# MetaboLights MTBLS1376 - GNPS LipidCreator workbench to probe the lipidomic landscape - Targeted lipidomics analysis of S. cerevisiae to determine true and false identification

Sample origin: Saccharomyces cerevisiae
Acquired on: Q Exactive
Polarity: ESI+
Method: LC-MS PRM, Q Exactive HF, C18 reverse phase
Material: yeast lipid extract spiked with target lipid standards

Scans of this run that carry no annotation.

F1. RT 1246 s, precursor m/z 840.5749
149.909:2 309.213:2 347.807:2 370.457:2 500.242:2 528.778:22 546.788:100 626.752:11 636.453:2 644.766:27 711.933:3 711.994:4

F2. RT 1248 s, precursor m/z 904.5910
63.010:5 84.047:5 109.064:5 173.068:5 211.881:23 211.908:72 211.920:100 225.055:6 249.085:5 333.732:5 353.750:6 371.673:5 438.833:6 500.970:5 889.134:5

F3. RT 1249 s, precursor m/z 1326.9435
104.922:5 211.871:21 211.894:25 211.916:100 211.928:32 243.837:5 389.897:5 523.474:5 818.265:5 1048.146:5 1063.137:5 1293.552:5

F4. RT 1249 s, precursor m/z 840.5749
65.073:2 142.948:8 171.949:2 298.967:2 364.999:2 459.663:2 528.776:22 546.789:100 608.746:3 626.755:15 644.766:29 712.555:8 720.647:4 741.041:2 781.628:3 816.216:3

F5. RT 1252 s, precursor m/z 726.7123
77.005:6 92.128:5 96.904:5 112.895:5 174.076:6 193.766:6 277.755:6 375.304:8 393.315:24 409.310:100 425.303:7 679.774:6 713.176:13

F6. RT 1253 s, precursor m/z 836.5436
89.071:5 93.877:6 93.881:5 211.857:8 211.885:31 211.910:100 211.922:88 241.269:5 547.469:9 548.477:6 549.485:7 565.477:7 644.099:7 654.384:6 734.950:6

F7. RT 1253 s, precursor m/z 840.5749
67.908:2 82.946:2 142.948:12 166.153:2 174.185:2 190.896:2 194.062:2 273.051:2 324.658:2 369.015:2 406.059:2 488.017:2 524.807:2 528.778:19 546.740:3 546.788:100 608.742:4 626.756:16 644.765:22 698.163:2 712.539:6 720.643:9

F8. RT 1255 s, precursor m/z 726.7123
54.955:5 63.078:4 151.093:4 161.093:5 167.877:4 202.161:4 211.883:7 211.912:100 211.924:43 218.806:4 220.744:4 301.232:4 336.843:5 375.142:4 387.124:5 393.315:5 409.310:19 416.449:5 534.067:6 534.864:5 628.750:6

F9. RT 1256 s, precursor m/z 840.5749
129.978:2 137.865:2 142.948:8 211.871:2 211.901:3 211.909:19 211.921:44 234.777:2 296.331:2 461.791:2 528.777:22 531.795:2 546.788:100 608.744:4 626.757:14 644.765:29 720.646:3 814.796:2

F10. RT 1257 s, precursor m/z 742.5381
63.980:2 65.024:2 121.976:2 122.004:1 220.814:2 221.098:2 224.799:2 226.990:1 233.052:1 270.048:2 415.156:2 510.768:9 528.740:2 528.778:66 546.789:100 549.489:4 552.064:2 577.518:16 608.744:6 626.751:6 684.848:2 712.720:4

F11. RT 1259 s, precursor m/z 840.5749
64.937:2 77.014:2 77.026:2 101.021:2 112.154:2 163.159:2 166.105:2 176.876:2 256.758:2 278.177:2 305.292:2 359.854:2 360.793:1 394.741:2 522.439:2 528.778:19 546.788:100 626.754:10 644.764:30 712.552:4 712.619:3 729.223:2

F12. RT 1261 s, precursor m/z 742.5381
62.001:2 62.968:2 96.987:1 114.128:2 116.849:2 183.778:2 211.909:18 211.922:36 228.022:2 298.246:2 461.333:2 510.768:9 528.743:2 528.778:78 546.788:100 549.489:2 577.519:31 590.730:2 608.740:2 626.753:3 644.767:2 688.673:2

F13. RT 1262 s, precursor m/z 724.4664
58.068:4 60.062:5 62.960:4 125.102:4 143.077:4 154.085:4 170.956:4 176.878:4 211.882:17 211.915:100 211.926:24 220.213:5 225.873:4 403.836:4 474.140:5 641.621:5

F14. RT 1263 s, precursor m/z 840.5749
65.002:2 86.123:2 97.060:2 101.882:2 104.890:2 132.947:2 140.996:2 141.901:2 176.785:2 243.135:2 259.302:2 528.777:20 546.788:100 608.746:4 626.754:12 644.766:27 712.565:8 781.621:2

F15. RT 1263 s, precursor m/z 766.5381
84.962:6 104.981:6 107.944:5 130.084:5 133.086:5 158.129:5 180.784:5 211.875:32 211.896:35 211.915:100 211.926:59 239.152:6 280.995:7 309.348:4 329.298:5 620.049:5

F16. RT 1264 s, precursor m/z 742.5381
64.898:2 77.003:2 79.945:2 94.099:2 94.946:2 136.160:2 194.858:2 332.354:2 389.446:2 426.829:2 506.796:3 510.769:7 513.543:2 528.777:69 545.865:2 546.740:4 546.788:100 577.519:20 608.744:4 626.754:8 644.765:2 712.817:4

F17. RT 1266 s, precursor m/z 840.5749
77.025:2 103.043:2 135.946:2 154.853:2 265.090:2 270.745:2 276.260:2 298.929:2 439.341:2 448.807:2 465.357:3 517.709:2 521.457:2 528.777:18 546.788:100 551.495:2 608.743:2 626.757:11 642.620:2 644.765:26 691.135:2 712.570:8

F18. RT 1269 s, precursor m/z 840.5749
81.070:2 95.086:3 109.101:7 173.118:4 227.127:3 358.250:2 411.310:11 439.341:22 463.342:8 465.357:11 481.353:7 519.440:2 521.456:17 524.808:4 528.778:22 537.447:3 546.788:100 608.742:3 626.755:13 644.765:27 692.580:4 712.065:7

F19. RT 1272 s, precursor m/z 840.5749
65.007:2 95.086:2 109.101:4 173.117:3 411.309:3 439.341:11 463.340:3 465.357:3 467.373:2 481.353:2 493.425:3 521.455:7 528.779:19 537.454:2 546.788:100 551.491:2 574.040:2 608.745:2 626.759:10 644.764:18 692.581:4 711.961:7

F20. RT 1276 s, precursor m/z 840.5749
64.995:2 77.090:2 113.867:2 222.073:2 229.144:2 376.187:2 413.893:2 416.344:2 494.937:2 524.806:2 528.778:16 546.788:100 608.742:3 626.753:11 644.765:29 694.057:2 712.581:8 717.553:2

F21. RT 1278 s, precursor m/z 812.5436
184.074:10 211.873:45 211.894:42 211.912:100 211.923:74 261.713:6 402.275:6 403.249:5 411.351:5 424.024:6 437.146:6 465.395:24 541.425:7

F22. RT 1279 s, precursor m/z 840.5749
109.101:4 261.298:4 281.234:4 307.187:4 411.309:16 439.341:23 455.338:5 465.357:21 481.350:6 493.425:6 501.960:4 521.456:35 528.778:20 546.788:100 608.741:5 626.753:8 644.764:23 649.605:4 712.083:5 712.145:8 790.767:4 823.429:4

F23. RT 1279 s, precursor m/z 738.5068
64.917:20 64.978:22 66.919:22 214.812:24 388.326:23 466.399:37 467.404:46 712.043:100

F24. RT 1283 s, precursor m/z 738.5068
155.143:3 237.222:3 238.225:3 465.394:32 466.397:100 467.400:95 467.440:1 547.471:5 548.476:22 549.478:46

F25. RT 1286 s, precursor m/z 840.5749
72.999:3 96.023:3 161.197:3 281.920:4 297.909:4 374.228:3 439.342:11 465.358:15 467.373:3 478.664:3 481.352:6 493.424:3 521.455:18 528.778:17 546.788:100 549.486:3 626.754:15 644.765:20 712.555:14

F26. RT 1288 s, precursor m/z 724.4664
57.960:5 57.997:4 70.935:5 94.127:4 115.015:5 156.115:4 174.193:4 177.204:4 178.081:5 193.064:5 207.121:7 211.878:100 211.892:19 211.904:33 211.914:40 211.923:31 211.932:22 211.944:4 343.816:5 375.306:6

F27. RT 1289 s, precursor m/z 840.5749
59.937:2 64.958:2 76.955:2 97.039:2 107.919:2 137.166:2 161.136:2 178.935:2 183.053:2 198.887:2 259.206:2 300.290:3 439.344:2 528.779:18 534.607:2 546.788:100 626.755:12 644.764:26 712.513:4 712.576:5

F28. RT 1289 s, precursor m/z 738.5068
155.143:4 237.222:1 238.225:1 437.361:1 438.366:3 439.368:3 465.356:1 465.394:36 466.397:100 467.400:96 495.432:2 547.471:5 548.475:24 549.478:42 576.508:1 577.510:4 712.801:3

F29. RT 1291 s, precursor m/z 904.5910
77.021:4 132.137:4 135.937:4 192.183:5 265.023:5 377.732:6 401.455:5 468.688:5 547.473:34 555.891:5 573.488:100 575.502:7 613.201:5 712.705:6 712.771:17 827.710:6

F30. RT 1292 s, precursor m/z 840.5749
76.893:2 78.875:2 98.059:2 107.940:2 175.852:2 208.758:3 208.969:2 245.902:2 282.281:3 324.300:2 327.192:2 405.801:2 444.513:3 528.778:21 546.788:100 551.595:2 626.754:10 644.764:24 712.537:10 762.472:2

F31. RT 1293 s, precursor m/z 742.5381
403.907:2 466.398:6 486.364:4 487.377:11 488.379:19 506.796:3 510.767:9 528.778:69 528.824:3 546.788:100 570.458:4 600.298:2 608.743:3 626.752:7 644.765:3 712.357:5

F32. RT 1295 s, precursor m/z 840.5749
70.104:2 103.915:2 155.016:2 213.800:3 234.955:2 251.845:2 474.896:2 504.274:2 511.623:2 528.777:21 546.788:100 608.743:4 626.754:11 644.765:22 712.011:8 749.414:2

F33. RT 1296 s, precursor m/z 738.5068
84.979:4 114.028:4 166.975:3 170.203:3 209.112:5 291.313:4 305.196:4 438.365:4 449.789:4 463.378:14 464.381:38 465.388:56 466.397:94 467.400:100 467.751:4 500.603:4 548.476:8 549.480:22 550.490:19 551.493:42 711.936:8 712.003:5

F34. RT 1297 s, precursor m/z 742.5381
61.931:1 191.969:2 217.266:2 310.855:2 364.870:2 404.848:2 487.378:3 488.381:4 510.768:6 528.778:71 546.788:100 553.213:2 608.745:3 620.817:2 644.763:3 712.618:7

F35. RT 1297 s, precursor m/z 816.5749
130.054:4 140.140:4 142.948:4 184.073:47 211.866:4 211.890:15 211.917:100 263.091:4 268.814:4 290.686:4 315.069:4 439.945:4

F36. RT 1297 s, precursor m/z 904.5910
65.082:5 159.966:7 310.807:6 545.456:22 547.472:41 549.486:11 573.488:100 575.504:21 712.225:27 746.498:7 827.704:10

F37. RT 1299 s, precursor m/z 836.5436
64.974:6 65.089:6 73.888:7 110.895:6 153.816:7 235.205:8 271.877:7 289.827:7 311.259:8 545.456:15 547.472:38 549.487:100 563.466:55 565.481:41 573.487:11 591.499:8 712.050:24

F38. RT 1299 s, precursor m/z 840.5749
242.760:2 370.055:2 528.778:21 546.789:100 593.039:2 608.743:3 626.754:12 644.766:21 711.995:9 811.080:3

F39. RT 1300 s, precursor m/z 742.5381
64.899:2 65.029:1 293.128:1 342.368:2 379.872:2 426.828:2 448.809:2 470.020:2 506.052:2 510.766:3 528.778:54 546.789:100 608.744:6 626.755:2 709.883:2 712.758:3

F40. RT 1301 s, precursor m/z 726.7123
85.951:10 92.884:11 200.972:9 320.792:12 376.661:10 513.024:9 628.742:31 664.499:11 680.720:45 688.729:21 708.687:100 712.936:15 713.002:13

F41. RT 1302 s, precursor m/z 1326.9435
99.124:4 183.891:5 196.979:4 211.869:7 211.893:4 211.902:21 211.909:33 211.922:100 252.283:5 388.035:5 603.176:5

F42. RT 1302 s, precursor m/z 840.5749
64.897:2 64.983:2 65.026:2 71.917:2 77.085:2 165.200:2 167.014:3 228.149:2 260.822:2 442.726:2 457.544:2 528.778:21 546.788:100 549.488:3 608.744:3 626.753:10 644.766:23 712.543:7 712.608:3

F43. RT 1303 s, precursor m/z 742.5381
60.085:1 65.024:1 303.160:2 317.104:1 377.339:2 448.810:2 506.797:3 510.767:9 528.778:59 546.788:100 608.743:3 626.757:2 644.763:2 712.565:3

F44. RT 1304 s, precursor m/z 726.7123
63.042:5 64.947:5 65.002:6 453.388:7 454.396:13 455.401:23 466.396:8 467.400:8 537.477:22 588.521:6 619.741:8 628.749:20 680.719:26 682.575:7 708.685:27 713.246:13 726.704:100

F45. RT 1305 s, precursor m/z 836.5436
62.987:6 74.095:5 100.853:4 123.118:4 139.182:4 181.793:4 193.203:4 211.892:6 211.900:5 211.908:31 211.920:100 238.921:4 547.471:5 549.488:18 563.466:20 599.090:5 626.605:4 640.953:4

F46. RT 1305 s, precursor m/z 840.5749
65.054:2 101.993:2 145.862:3 305.719:3 351.255:2 385.162:2 510.767:2 528.778:16 546.789:100 549.487:10 551.501:3 570.532:3 626.755:10 644.764:28 646.298:2 692.001:2 712.538:5 712.602:3 828.503:2

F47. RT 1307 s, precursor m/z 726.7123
116.989:4 157.895:4 180.859:4 211.908:28 211.921:100 256.949:4 295.260:5 336.710:4 343.093:5 377.320:8 454.397:5 456.133:4 466.393:6 467.403:7 593.069:5 619.741:6 628.749:10 634.716:5 659.728:5 668.731:7 677.737:5 680.720:8

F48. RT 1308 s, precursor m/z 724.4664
77.101:4 103.050:3 169.891:3 241.815:3 375.305:23 393.316:4 405.972:3 425.363:8 439.378:7 451.377:72 453.393:100 454.101:4 465.393:87 467.409:41 479.408:14 530.293:4 535.472:71 549.487:7 553.317:3 577.517:8 688.989:4 713.537:6

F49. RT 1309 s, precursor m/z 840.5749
70.973:2 71.050:2 211.918:67 259.207:2 273.289:3 274.218:2 301.168:3 528.779:25 534.248:3 546.788:100 568.623:2 590.726:2 626.753:16 633.071:2 644.765:30

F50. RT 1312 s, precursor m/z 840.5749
113.081:2 138.129:2 165.175:2 280.993:2 448.973:3 528.778:24 546.788:100 574.588:3 585.840:2 607.727:3 622.117:2 626.752:10 644.764:22 674.997:2 712.554:4

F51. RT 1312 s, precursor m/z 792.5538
62.025:4 63.028:5 184.200:5 192.083:5 211.865:6 211.889:23 211.914:100 211.926:48 268.184:5 351.212:5 396.120:5 439.913:5 506.787:5 514.000:5 619.544:6

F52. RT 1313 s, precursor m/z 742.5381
80.937:2 84.962:2 139.891:2 208.874:2 211.868:4 211.891:13 211.896:13 211.914:38 211.925:29 338.722:2 426.831:3 510.767:7 518.139:2 528.778:71 546.740:3 546.788:100 608.744:5 626.754:5 644.766:4 670.846:2

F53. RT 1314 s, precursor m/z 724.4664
194.901:6 209.941:6 211.847:7 211.864:27 211.884:66 211.905:49 211.916:100 211.928:38 211.943:5 241.805:5 244.195:5 261.041:6 261.840:6 373.418:6 375.304:13 435.308:7 451.378:26 453.393:13 465.393:13 535.471:10 693.703:7

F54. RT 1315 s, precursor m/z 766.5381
62.974:6 63.076:7 70.929:6 109.142:5 129.083:6 211.868:32 211.886:78 211.906:48 211.917:100 211.928:48 211.942:8 286.752:6 502.903:7 509.499:6 511.810:7 533.399:6 585.617:7

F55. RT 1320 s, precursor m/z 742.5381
62.987:2 106.881:3 156.883:2 221.989:3 231.221:3 426.826:3 467.402:5 468.403:10 469.411:12 470.419:10 471.420:5 475.208:3 496.436:4 510.766:5 528.778:79 546.789:100 562.269:3 600.172:3 608.745:5 644.763:3 712.524:11 724.709:22

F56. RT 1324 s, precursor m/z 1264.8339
193.880:3 211.880:100 211.900:15 211.909:13 211.917:17 211.925:13 388.039:3 549.509:4 554.842:4 1187.307:4 1220.913:4

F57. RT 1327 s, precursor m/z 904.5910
71.911:6 184.136:7 200.888:6 211.874:95 211.888:100 211.897:33 211.906:22 211.914:24 211.923:15 211.931:14 575.263:8 800.891:6

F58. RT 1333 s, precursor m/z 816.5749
95.086:1 135.117:2 149.133:1 184.073:7 235.206:3 237.221:3 261.221:6 311.258:3 493.425:8 517.425:9 519.440:19 521.456:29 534.488:9 543.439:2 545.456:100 547.472:34 547.519:1 571.472:20 573.488:16 599.501:6 712.878:2 799.678:2

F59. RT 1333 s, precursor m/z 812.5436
64.884:35 86.005:28 88.108:26 89.020:25 90.965:25 96.993:24 152.837:27 164.862:25 182.191:27 184.073:56 188.774:28 191.920:24 207.225:26 285.260:31 301.823:25 323.355:28 372.922:27 392.884:29 440.858:31 481.782:30 545.922:27 712.770:100

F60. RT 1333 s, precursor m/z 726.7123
78.964:2 90.034:2 211.875:33 211.890:16 211.900:12 211.910:12 211.919:10 211.928:9 211.937:3 250.776:2 255.232:2 308.237:2 365.322:4 377.320:100 395.331:6 453.393:25 467.409:26 481.424:16 509.457:7 537.488:14 726.713:14

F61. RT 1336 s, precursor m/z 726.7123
377.320:13 439.378:3 453.394:100 467.409:99 481.424:17 495.444:1 509.456:4 523.473:2 537.487:45 644.501:1 691.650:4 713.235:3 726.722:2

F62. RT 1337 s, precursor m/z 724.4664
65.084:3 91.866:3 156.886:4 222.804:4 255.288:3 311.258:71 339.289:54 356.936:4 425.399:54 453.430:67 576.879:4 689.643:100 691.133:4 706.704:25 713.242:7

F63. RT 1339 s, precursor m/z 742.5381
62.955:5 88.965:5 186.191:5 211.869:45 211.884:100 211.896:29 211.907:29 211.916:36 211.925:28 211.934:9 356.076:5 504.055:5 528.778:59 546.788:69 608.745:6 652.185:5 721.975:5
